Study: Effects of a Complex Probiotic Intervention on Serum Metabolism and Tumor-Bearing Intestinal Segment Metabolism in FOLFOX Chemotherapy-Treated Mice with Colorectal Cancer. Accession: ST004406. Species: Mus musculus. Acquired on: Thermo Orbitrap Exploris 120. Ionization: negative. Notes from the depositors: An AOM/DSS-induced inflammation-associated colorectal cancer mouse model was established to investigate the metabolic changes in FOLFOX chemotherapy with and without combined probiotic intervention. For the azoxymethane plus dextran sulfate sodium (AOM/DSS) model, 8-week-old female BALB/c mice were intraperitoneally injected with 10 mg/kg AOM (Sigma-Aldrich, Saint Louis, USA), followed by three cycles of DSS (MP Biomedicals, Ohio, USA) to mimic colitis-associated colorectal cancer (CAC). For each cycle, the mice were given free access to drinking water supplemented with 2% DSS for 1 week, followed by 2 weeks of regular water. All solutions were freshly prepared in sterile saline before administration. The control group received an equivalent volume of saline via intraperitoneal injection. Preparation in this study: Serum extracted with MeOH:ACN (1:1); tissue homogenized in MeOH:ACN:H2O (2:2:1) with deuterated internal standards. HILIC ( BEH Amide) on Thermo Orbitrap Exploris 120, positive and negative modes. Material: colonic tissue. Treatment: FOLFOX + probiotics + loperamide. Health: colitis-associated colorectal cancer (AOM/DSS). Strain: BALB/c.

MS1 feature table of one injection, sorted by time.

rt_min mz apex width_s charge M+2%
3.41 450.978 1.5e6 14 1 -
3.41 516.950 8.9e5 10 1 -
3.41 622.914 5.7e5 9 - -
3.41 286.973 5.5e5 11 - -
3.41 577.945 5.1e5 8 - -
3.41 569.932 5.0e5 7 - -
3.41 142.995 3.6e5 9 - -
3.41 352.944 2.7e5 9 - -
3.41 540.911 2.6e5 5 - -
3.41 671.931 2.6e5 7 - -
3.41 548.926 2.0e5 9 - -
3.41 683.910 1.8e5 5 - -
3.41 475.948 1.7e5 8 - -
3.41 662.907 1.7e5 6 - -
3.41 495.944 1.6e5 8 - -
3.41 270.941 1.3e5 7 - -
3.42 557.951 6.7e5 9 - -
3.42 536.946 3.9e5 9 - -
3.42 589.928 3.1e5 8 - -
3.42 528.930 2.5e5 7 - -
3.42 141.062 1.6e5 6 - -
3.42 634.894 1.6e5 5 - -
3.42 716.897 1.6e5 7 - -
3.43 598.952 1.4e6 14 1 -
3.43 121.029 8.2e5 4 - -
3.43 434.947 5.7e5 9 - -
3.43 227.066 5.2e5 3 - -
3.43 638.945 5.0e5 11 - -
3.43 204.970 3.9e5 10 - -
3.43 663.915 3.5e5 7 - -
3.43 249.996 2.6e5 3 - -
3.43 581.912 2.5e5 5 - -
3.43 556.942 2.3e5 9 - -
3.43 744.910 1.8e5 9 - -
3.43 652.436 1.7e5 7 - -
3.43 487.929 1.5e5 5 - -
3.43 764.937 1.5e5 11 - -
3.43 507.925 1.5e5 7 - -
3.43 525.467 1.4e5 9 - -
3.45 239.076 4.2e5 7 - -
3.45 599.454 2.6e5 11 2 -
3.45 202.083 1.7e5 3 - -
3.45 647.940 1.6e5 9 - -
3.45 600.439 1.4e5 5 - -
3.45 517.451 1.4e5 7 2 -
3.45 241.093 1.3e5 6 - -
3.46 156.027 1.3e6 3 - -
3.46 101.980 4.6e5 15 - -
3.46 123.902 3.6e5 90 - -
3.46 238.030 2.4e5 3 - -
3.46 402.036 2.3e5 2 - -
3.46 606.939 1.9e5 7 - -
3.47 341.108 1.3e6 3 - -
3.47 404.103 8.6e5 3 - -
3.47 401.129 7.4e5 3 - -
3.47 483.132 2.7e5 3 - -
3.47 194.905 2.0e5 7 - -
3.48 161.056 7.8e5 3 - -
3.48 573.954 1.5e5 9 - -
3.48 565.938 1.4e5 7 - -
3.48 594.959 1.4e5 9 2 -
3.49 426.960 3.1e5 9 - -
3.49 630.958 2.2e5 6 - -
3.49 472.002 1.9e5 7 - -
3.49 577.968 1.4e5 3 - -
3.49 696.930 1.3e5 8 - -
3.50 105.037 8.4e5 3 - -
3.50 548.955 2.3e5 7 - -
3.50 248.998 2.1e5 3 - -
3.50 218.077 2.0e5 5 - -
3.50 331.001 1.7e5 3 - -
3.50 166.996 1.6e5 2 - -
3.50 164.038 1.5e5 5 - -
3.50 259.104 1.4e5 3 - -
3.50 145.970 1.3e5 9 - -
3.51 204.033 7.7e5 3 - -
3.51 344.957 2.9e5 9 - -
3.51 466.952 2.0e5 6 - -
3.51 429.991 1.6e5 7 - -
3.51 384.949 1.6e5 8 - -
3.51 614.928 1.6e5 8 - -
3.51 126.056 1.5e5 2 - -
3.51 495.964 1.5e5 8 - -
3.51 347.989 1.3e5 7 - -
3.52 301.043 3.2e5 3 - -
3.53 308.097 1.2e6 3 1 -
3.53 579.036 4.9e5 2 - -
3.53 661.039 4.7e5 2 - -
3.53 577.057 4.0e5 3 - -
3.53 497.034 3.4e5 3 - -
3.53 637.078 3.1e5 3 - -
3.53 743.042 2.8e5 2 - -
3.53 390.100 2.4e5 3 - -
3.53 601.018 1.9e5 2 - -
3.53 99.045 1.5e5 3 - -
3.53 677.013 1.4e5 2 - -
3.53 519.015 1.4e5 3 - -
3.55 477.117 1.5e6 2 1 -
3.55 395.114 1.5e6 3 1 -
3.55 127.051 1.3e6 3 - -
3.55 473.072 1.3e6 3 1 -
3.55 331.049 1.2e6 5 1 -
3.55 559.120 1.0e6 2 - -
3.55 413.051 1.0e6 3 1 -
3.55 495.054 7.0e5 3 1 -
3.55 563.165 6.4e5 2 - -
3.55 555.075 6.3e5 3 - -
3.55 499.099 5.5e5 3 - -
3.55 481.162 5.5e5 3 - -
3.55 335.094 5.0e5 3 - -
3.55 528.203 4.9e5 3 1 -
3.55 202.083 4.9e5 3 - -
3.55 417.096 4.8e5 3 - -
3.55 641.123 4.8e5 2 - -
3.55 581.102 4.7e5 2 - -
3.55 645.168 4.5e5 2 - -
3.55 371.041 3.5e5 5 - -
3.55 286.101 3.2e5 3 - -
3.55 319.077 2.9e5 3 - -
3.55 289.038 2.5e5 6 - -
3.55 291.130 2.4e5 3 - -
3.55 229.043 2.2e5 3 - -
3.55 228.098 2.1e5 4 - -
3.55 265.020 2.0e5 7 - -
3.55 667.150 2.0e5 2 - -
3.55 429.025 1.8e5 9 - -
3.55 347.022 1.8e5 9 - -
3.55 337.088 1.8e5 3 - -
3.55 489.046 1.7e5 3 - -
3.55 398.089 1.5e5 3 - -
3.55 476.047 1.5e5 7 - -
3.55 493.091 1.4e5 2 - -
3.55 480.092 1.4e5 3 - -
3.55 357.075 1.3e5 3 - -
3.56 173.008 4.1e5 8 - -
3.56 146.059 2.8e5 3 - -
3.56 604.142 1.7e5 2 - -
3.56 394.044 1.6e5 5 - -
3.56 522.139 1.3e5 3 - -
3.57 102.056 1.5e6 3 - -
3.57 390.161 4.7e5 3 - -
3.57 381.099 3.9e5 4 - -
3.57 463.102 3.5e5 5 - -
3.57 142.998 3.4e5 5 - -
3.57 350.043 3.1e5 9 - -
3.57 144.027 2.8e5 6 - -
3.57 487.176 2.7e5 6 1 -
3.57 436.091 2.6e5 3 - -
3.57 518.094 2.6e5 5 - -
3.57 278.051 2.3e5 5 - -
3.57 354.088 2.3e5 3 - -
3.57 108.093 1.8e5 3 - -
3.57 403.081 1.8e5 3 - -
3.57 208.019 1.7e5 6 - -
3.57 540.075 1.6e5 4 - -
3.57 294.067 1.5e5 3 - -
3.57 458.073 1.5e5 4 - -
3.57 600.097 1.5e5 5 - -
3.57 376.070 1.4e5 3 - -
3.57 106.039 1.3e5 3 - -
3.58 186.038 1.0e6 8 1 -
3.58 213.048 9.2e5 8 - -
3.58 113.035 8.2e5 5 - -
3.58 285.081 6.3e5 3 - -
3.58 235.030 4.7e5 7 - -
3.58 377.054 3.9e5 9 - -
3.58 317.033 3.6e5 7 - -
3.58 295.051 3.2e5 8 - -
3.58 432.046 3.2e5 9 1 -
3.58 245.113 2.7e5 3 - -
3.58 153.027 2.7e5 6 - -
3.58 290.022 2.6e5 9 - -
3.58 545.104 2.5e5 5 1 -
3.58 296.061 2.4e5 6 - -
3.58 372.025 2.2e5 9 - -
3.58 245.088 2.0e5 3 - -
3.58 485.084 2.0e5 4 - -
3.58 481.039 1.9e5 7 - -
3.58 268.040 1.9e5 10 - -
3.58 454.028 1.7e5 8 - -
3.58 321.078 1.7e5 3 - -
3.58 514.049 1.7e5 8 - -
3.58 514.187 1.4e5 4 - -
3.58 567.087 1.3e5 5 - -
3.59 459.057 3.1e5 7 - -
3.59 399.036 2.8e5 7 - -
3.59 259.104 1.6e5 3 - -
3.59 135.030 1.4e5 17 - -
3.60 445.130 7.0e5 9 1 -
3.60 218.066 5.9e5 3 - -
3.60 211.083 5.6e5 4 - -
3.60 125.900 1.8e5 90 - -
3.61 188.067 8.4e5 3 - -
3.61 145.050 3.0e5 4 - -
3.61 245.075 1.7e5 6 - -
3.61 200.055 1.6e5 3 - -
3.61 270.070 1.4e5 3 - -
3.61 273.044 1.4e5 3 - -
3.61 170.056 1.4e5 3 - -
3.64 214.048 1.3e6 3 - -
